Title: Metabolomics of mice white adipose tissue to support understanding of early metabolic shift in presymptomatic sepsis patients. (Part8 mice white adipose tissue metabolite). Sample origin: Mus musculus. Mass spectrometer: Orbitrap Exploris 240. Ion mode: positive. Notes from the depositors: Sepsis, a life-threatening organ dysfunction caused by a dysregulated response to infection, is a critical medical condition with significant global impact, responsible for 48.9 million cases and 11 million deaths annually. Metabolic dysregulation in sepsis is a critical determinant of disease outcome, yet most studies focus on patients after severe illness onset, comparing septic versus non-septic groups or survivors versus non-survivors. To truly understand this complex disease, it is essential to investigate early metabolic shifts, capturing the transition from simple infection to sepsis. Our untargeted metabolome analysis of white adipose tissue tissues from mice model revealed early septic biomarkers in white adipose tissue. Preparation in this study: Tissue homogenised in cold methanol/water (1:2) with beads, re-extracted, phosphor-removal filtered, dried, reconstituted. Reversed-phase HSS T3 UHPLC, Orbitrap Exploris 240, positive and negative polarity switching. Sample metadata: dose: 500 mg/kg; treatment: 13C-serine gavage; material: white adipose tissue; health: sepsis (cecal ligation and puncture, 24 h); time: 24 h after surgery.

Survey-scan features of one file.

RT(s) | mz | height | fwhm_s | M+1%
444 | 222.146 | 1.3e6 | 3 | -
444 | 207.159 | 1.2e6 | 3 | -
444 | 183.138 | 1.1e6 | 3 | -
444 | 201.148 | 5.7e5 | 3 | -
444 | 861.906 | 4.6e5 | 3 | -
445 | 225.043 | 1.5e6 | 4 | -
445 | 597.746 | 1.4e6 | 3 | -
445 | 746.679 | 1.4e6 | 4 | 52
445 | 597.946 | 1.2e6 | 3 | -
445 | 289.212 | 1.2e6 | 3 | -
445 | 598.146 | 1.0e6 | 3 | -
445 | 95.085 | 1.0e6 | 3 | -
445 | 597.545 | 8.7e5 | 3 | -
445 | 147.080 | 7.7e5 | 4 | -
445 | 334.178 | 6.9e5 | 3 | -
445 | 165.091 | 5.4e5 | 3 | -
445 | 187.133 | 4.5e5 | 3 | -
445 | 789.954 | 6.9e5 | 3 | -
445 | 829.026 | 5.3e5 | 6 | -
446 | 910.180 | 1.5e6 | 3 | 148
446 | 796.604 | 1.4e6 | 3 | -
446 | 796.565 | 1.4e6 | 3 | -
446 | 828.187 | 1.2e6 | 4 | -
446 | 261.127 | 1.1e6 | 3 | -
446 | 767.062 | 1.0e6 | 5 | -
446 | 796.372 | 1.0e6 | 3 | -
446 | 767.248 | 9.8e5 | 3 | -
446 | 862.779 | 8.5e5 | 5 | -
446 | 766.989 | 8.5e5 | 3 | -
446 | 769.060 | 8.5e5 | 3 | -
446 | 842.250 | 7.5e5 | 3 | -
446 | 842.450 | 7.5e5 | 5 | -
446 | 741.665 | 6.8e5 | 4 | -
446 | 796.334 | 6.5e5 | 3 | -
446 | 739.633 | 6.4e5 | 7 | -
446 | 842.851 | 5.3e5 | 4 | -
446 | 790.208 | 4.3e5 | 4 | -
446 | 828.469 | 4.0e5 | 3 | -
447 | 928.491 | 1.5e6 | 4 | -
447 | 766.953 | 1.5e6 | 3 | -
